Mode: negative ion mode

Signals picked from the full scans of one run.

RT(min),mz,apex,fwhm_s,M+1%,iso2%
1.74,388.621,5.9e1,2,-,-
1.74,750.018,4.7e1,3,33,-
1.75,391.036,2.2e2,9,-,-
1.75,388.498,7.9e1,3,-,-
1.75,486.953,6.1e1,6,-,-
1.75,779.072,5.1e1,5,-,-
1.76,538.902,5.6e1,3,-,-
1.84,402.047,1.0e2,5,-,-
1.84,330.114,6.0e1,3,-,-
1.87,763.199,2.2e2,4,18,-
1.88,765.210,7.3e1,3,-,-
1.89,611.134,3.2e2,4,25,16
1.89,631.159,4.7e1,3,-,-
1.91,513.141,1.1e2,5,26,-
1.93,404.062,5.1e1,5,-,-
1.98,645.172,8.7e1,5,-,-
1.98,764.205,5.7e1,2,-,-
2.00,611.137,6.5e1,4,-,-
2.01,450.044,1.4e3,4,18,19
2.02,647.194,1.6e2,3,-,-
2.05,137.006,5.9e1,30,-,-
2.06,685.169,8.0e1,3,37,-
2.10,645.173,6.8e1,3,-,-
2.12,402.038,1.6e3,2,-,-
2.12,403.050,3.1e2,3,-,-
2.12,404.044,2.6e2,3,-,-
2.12,500.958,4.5e1,3,-,-
2.14,392.011,5.0e1,3,-,-
2.20,340.123,8.9e1,4,-,-
2.20,403.050,6.7e1,4,-,-
2.27,783.034,3.6e2,5,-,-
2.27,718.038,2.0e2,6,26,-
2.27,770.047,1.1e2,5,-,-
2.27,248.844,6.2e1,6,-,-
2.28,1171.037,6.5e2,4,-,-
2.28,665.124,4.1e2,3,25,-
2.28,274.987,2.4e2,5,-,-
2.28,1118.127,1.7e2,3,-,-
2.28,1142.084,1.5e2,4,47,42
2.28,785.034,1.4e2,5,-,-
2.28,290.979,1.3e2,4,-,-
2.28,531.952,1.2e2,3,-,-
2.28,771.038,9.1e1,4,-,-
2.28,795.993,8.3e1,4,-,-
2.28,1546.101,5.9e1,3,-,-
2.28,1169.035,5.4e1,2,-,-
2.28,470.010,4.9e1,4,-,-
2.29,373.016,3.1e3,3,-,-
2.29,374.019,3.0e3,3,9,-
2.29,372.624,2.3e3,3,-,-
2.29,372.486,2.0e3,4,-,-
2.29,745.078,1.9e3,4,27,27
2.29,451.991,1.9e3,3,15,17
2.29,797.989,1.0e3,5,29,26
2.29,1172.042,9.7e2,4,55,50
2.29,372.323,9.4e2,2,-,-
2.29,259.008,4.5e2,4,8,-
2.29,825.034,4.5e2,3,32,-
2.29,130.030,4.0e2,3,9,-
2.29,240.997,1.9e2,3,-,-
2.29,374.593,1.3e2,2,-,-
2.29,195.030,1.3e2,4,-,-
2.29,534.088,1.0e2,2,-,-
2.29,790.136,9.6e1,5,-,-
2.29,1120.125,9.3e1,2,-,-
2.29,895.963,8.5e1,4,-,-
2.29,373.819,8.4e1,3,-,-
2.29,292.082,8.2e1,3,13,-
2.29,878.952,7.5e1,4,-,-
2.29,1170.058,7.0e1,4,-,-
2.29,320.958,5.6e1,4,-,-
2.29,373.605,4.9e1,3,-,-
2.29,1251.010,4.9e1,2,-,-
2.30,769.041,3.6e2,5,-,-
2.30,784.040,1.1e2,5,-,-
2.30,227.021,9.7e1,2,-,-
2.30,896.962,9.5e1,4,-,-
2.30,194.010,7.2e1,4,-,-
2.31,767.060,3.0e2,5,34,-
2.31,1282.194,1.5e2,2,-,-
2.31,376.048,8.4e1,6,-,-
2.31,720.033,4.4e1,5,-,-
2.32,909.151,2.3e2,3,39,30
2.32,371.271,6.0e1,4,-,-
2.33,470.954,1.6e2,4,-,-
2.33,442.962,6.3e1,4,-,-
2.33,536.105,1.6e2,3,-,-
2.38,418.076,2.3e2,2,-,-
2.39,464.059,1.5e3,3,20,19
2.41,224.051,3.3e2,3,-,-
2.41,163.038,8.2e1,2,-,-
2.41,180.064,4.2e1,3,-,-
2.44,440.006,5.4e1,4,-,-
2.44,341.077,1.4e3,3,-,-
2.44,736.090,1.6e2,2,62,-
2.44,349.016,6.6e1,3,-,-
2.45,342.088,2.8e2,4,-,-
2.45,357.081,1.5e2,3,-,-
2.47,303.067,1.6e2,3,-,-
2.47,401.985,4.7e1,3,-,-
